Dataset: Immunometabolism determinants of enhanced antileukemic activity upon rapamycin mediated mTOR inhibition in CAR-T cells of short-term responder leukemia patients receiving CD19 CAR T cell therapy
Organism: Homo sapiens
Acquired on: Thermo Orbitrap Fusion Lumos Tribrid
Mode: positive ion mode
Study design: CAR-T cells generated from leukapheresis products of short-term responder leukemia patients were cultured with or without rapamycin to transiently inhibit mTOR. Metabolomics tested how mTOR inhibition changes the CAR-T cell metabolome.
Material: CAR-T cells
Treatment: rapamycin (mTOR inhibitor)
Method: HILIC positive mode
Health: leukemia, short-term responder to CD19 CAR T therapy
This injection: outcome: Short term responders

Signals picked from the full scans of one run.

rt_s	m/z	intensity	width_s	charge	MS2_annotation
3	537.879	7.6e6	2	1
3	239.106	2.0e6	2	-
4	338.342	8.5e6	4	1	C22H43NO [M+H]+
4	186.222	3.2e6	56	1	C12H28N+
6	199.001	2.6e6	15	1
8	140.002	1.8e6	12	1
8	181.029	1.8e6	12	-
9	146.980	1.2e7	6	-
10	144.982	2.6e7	6	-
11	83.060	1.9e6	9	-
13	124.087	2.1e6	4	-
20	124.087	2.2e6	7	-
22	125.107	3.0e6	23	-	C7H13N2+
22	124.087	2.2e6	3	-
22	74.096	1.9e6	28	-
25	124.087	2.2e6	5	-
28	125.107	3.1e6	27	-	C7H13N2+
32	102.128	1.4e7	32	-	C6H16N+
32	124.087	2.2e6	5	-
32	136.062	2.0e6	13	-
34	146.980	1.9e7	29	-
35	124.087	5.4e6	2	1
35	83.060	2.5e6	43	-
35	74.096	1.8e6	4	-
38	136.062	2.3e6	8	-
41	124.087	2.3e6	6	-
42	252.020	1.1e7	53	-
42	229.004	2.2e6	54	-
44	136.062	2.6e6	6	-	C5H6N5+
44	124.087	2.1e6	5	-
44	74.096	1.9e6	12	-
44	288.254	2.5e6	56	-	Lauryl diethanolamide, C16H33NO3 [M+H]+
46	210.993	3.8e6	54	-
49	144.982	4.2e7	42	-
49	146.980	1.9e7	13	-
49	124.087	2.2e6	2	-
51	74.096	1.8e6	3	-
52	136.062	2.7e6	8	-	C5H6N5+
54	124.087	2.2e6	16	-
55	74.096	1.9e6	23	-
57	102.128	1.5e7	25	-	C6H16N+
57	122.096	4.6e6	54	-	C8H12N+
57	475.297	3.7e6	4	1	C28H44O4P+
57	125.107	2.9e6	17	-	C7H13N2+
58	83.060	2.0e6	6	-
58	663.454	8.5e6	3	1
58	610.184	5.9e6	3	1
58	680.480	2.4e6	3	1
58	700.644	1.7e6	4	1	C42H86NO6+
58	325.310	1.7e6	3	1
59	536.165	3.6e7	3	1
59	503.108	2.5e6	3	1
59	621.310	2.1e6	3	1
59	519.139	1.9e6	4	1
59	656.582	1.8e6	3	1
59	702.213	1.8e6	4	1
59	299.062	1.6e6	6	-
60	654.332	9.8e7	5	1
60	628.195	2.4e6	4	1
60	70.813	2.4e6	4	-
60	681.602	1.7e6	6	1
60	72.705	1.6e6	4	-
61	637.305	1.4e8	5	1
61	371.101	6.6e6	5	1
61	581.243	5.6e6	4	1
61	70.811	4.1e6	5	-
61	355.070	4.0e6	5	1
61	463.332	3.9e6	5	1
61	72.703	2.6e6	5	-
61	554.176	2.2e6	5	1
61	421.285	5.1e6	4	1	C27H37N2O2+
61	531.274	3.5e6	5	1
61	223.064	2.8e6	5	-
62	700.373	5.2e6	5	1
62	716.639	1.6e6	6	-	C42H86NO7+
62	695.358	2.6e6	6	1
63	399.251	2.0e7	3	1	C18H39O7P [M+H]+
63	269.211	2.0e6	3	1
63	297.243	1.9e6	3	-	C18H33O3+
63	267.172	1.9e6	3	-
63	321.243	1.1e7	3	1	C20H33O3+
63	683.347	1.0e7	4	1
63	630.618	6.0e6	3	1	Cer 42:2;O2, C42H81NO3 [M+H-H2O]+
63	303.232	4.6e6	3	1
63	650.644	3.4e6	3	1
63	525.180	3.3e6	3	1
63	632.633	3.3e6	3	1
63	369.351	2.7e6	3	1
63	542.207	2.2e6	3	1
63	313.120	2.0e6	3	-
63	604.603	1.8e6	3	1
63	690.457	1.7e6	3	1
64	477.180	6.9e6	3	1
64	648.629	4.6e6	3	1	Cer 42:2;O2, C42H81NO3 [M+H]+
64	494.207	3.8e6	3	1
64	369.182	3.8e6	3	1
64	386.209	2.8e6	3	1
64	264.269	2.6e6	3	1
64	706.452	2.3e6	3	1
64	540.534	2.1e6	3	1
64	338.269	1.8e6	3	1
64	548.540	1.6e6	3	1
64	458.420	3.4e7	5	1	C27H56NO4+
64	520.509	1.3e7	4	1	Cer 34:1;O2, C34H67NO3 [M+H-H2O]+
64	226.180	8.6e6	3	1	C13H24NO2+
64	228.196	7.7e6	4	1
64	338.342	7.0e6	5	1	FA 22:1 amide, C22H43NO [M+H]+
64	538.519	6.8e6	3	1	Cer 34:1;O2, C34H67NO3 [M+H]+
64	209.154	4.3e6	4	1
64	244.191	3.9e6	4	-
64	95.085	2.1e6	3	-
64	191.143	2.0e6	3	-
64	198.185	1.7e6	4	-
64	208.170	1.6e6	4	-
64	542.390	1.6e6	4	1
65	144.982	5.0e7	11	1
65	485.290	1.0e7	3	1	C29H41O6+
65	502.316	8.5e6	3	1	C29H44NO6+
65	399.347	6.6e6	4	1	C24H47O4+
65	434.384	4.9e6	3	1	C24H52NO5+
65	325.310	4.7e6	4	1
65	122.096	4.1e6	4	-	C8H12N+
65	417.357	3.2e6	4	1
65	350.326	1.9e6	3	1
65	336.311	1.8e6	3	1
65	121.966	1.7e6	4	-
66	484.348	2.7e6	3	1
66	426.306	1.9e6	3	1
66	381.298	1.9e6	5	1
66	394.353	1.8e6	4	1
66	341.305	6.2e7	4	1	C21H41O3+
66	359.316	6.1e7	4	1	MG 18:0, C21H42O4 [M+H]+
66	376.342	3.9e7	3	1	C21H46NO4+
66	267.268	6.8e6	4	1	C18H35O+
66	380.337	2.7e6	3	1
66	363.311	2.0e6	3	-
66	285.279	1.7e6	4	1
67	430.389	1.4e7	5	1	C25H52NO4+
67	403.248	3.5e6	3	1
67	257.057	2.9e6	3	1
67	274.084	2.6e6	3	-
67	83.060	2.1e6	14	-
67	452.395	2.0e6	3	1
67	352.306	2.0e6	3	1
67	424.363	4.8e6	4	1
67	416.352	3.8e6	4	-
67	313.274	3.3e6	4	1	C19H37O3+
67	438.379	3.2e6	3	1
67	331.284	2.8e6	3	1
67	383.316	2.4e6	4	1
67	447.274	2.2e6	3	1
67	628.184	1.9e6	3	1
67	422.311	1.8e6	3	-
67	348.311	1.7e6	3	-
68	355.284	1.3e8	3	1	C21H39O4+
68	299.258	5.8e6	3	1	C18H35O3+
68	253.253	3.3e6	3	1	C17H33O+
68	281.248	3.1e6	3	1
68	136.062	1.9e6	5	-
68	498.364	1.7e6	4	-
68	528.275	1.6e6	7	1
68	390.321	3.5e7	3	1
68	373.295	2.7e7	3	1
68	396.332	3.4e6	3	-
68	482.405	3.3e6	3	1
68	91.054	3.3e6	3	1
68	496.421	1.8e6	3	1
68	440.322	1.7e6	3	-
69	468.389	6.6e6	3	1
69	395.277	3.4e6	3	1
69	616.463	2.4e6	4	1
69	295.118	1.9e6	3	-
69	362.290	1.9e6	3	-
70	415.212	1.9e8	4	1
70	432.238	5.9e7	3	1
70	240.181	4.1e7	3	1	C10H22O5 [M+NH4]+
70	119.086	1.8e7	4	1
70	281.138	7.8e6	4	1	C15H21O5+
70	135.080	5.6e6	4	1	C9H11O+
70	327.253	5.2e6	3	1	C19H35O4+
70	223.154	5.0e6	3	-
70	558.421	4.9e6	3	1
70	526.431	2.6e6	3	1
70	540.447	2.3e6	3	1
70	397.201	1.9e6	3	1
70	387.180	1.9e7	2	1
70	404.207	1.0e7	2	1
70	357.300	7.6e6	2	1
70	500.379	7.5e6	3	1
70	473.264	6.3e6	3	1
70	512.415	5.5e6	3	1
70	105.070	4.4e6	2	-
70	339.289	4.2e6	3	1
70	265.253	4.0e6	2	-
70	297.134	3.9e6	3	1
70	122.096	3.8e6	3	-	C8H12N+
70	437.193	3.5e6	2	1
70	440.358	3.2e6	3	1
70	118.065	2.5e6	4	1
70	107.086	2.2e6	3	-
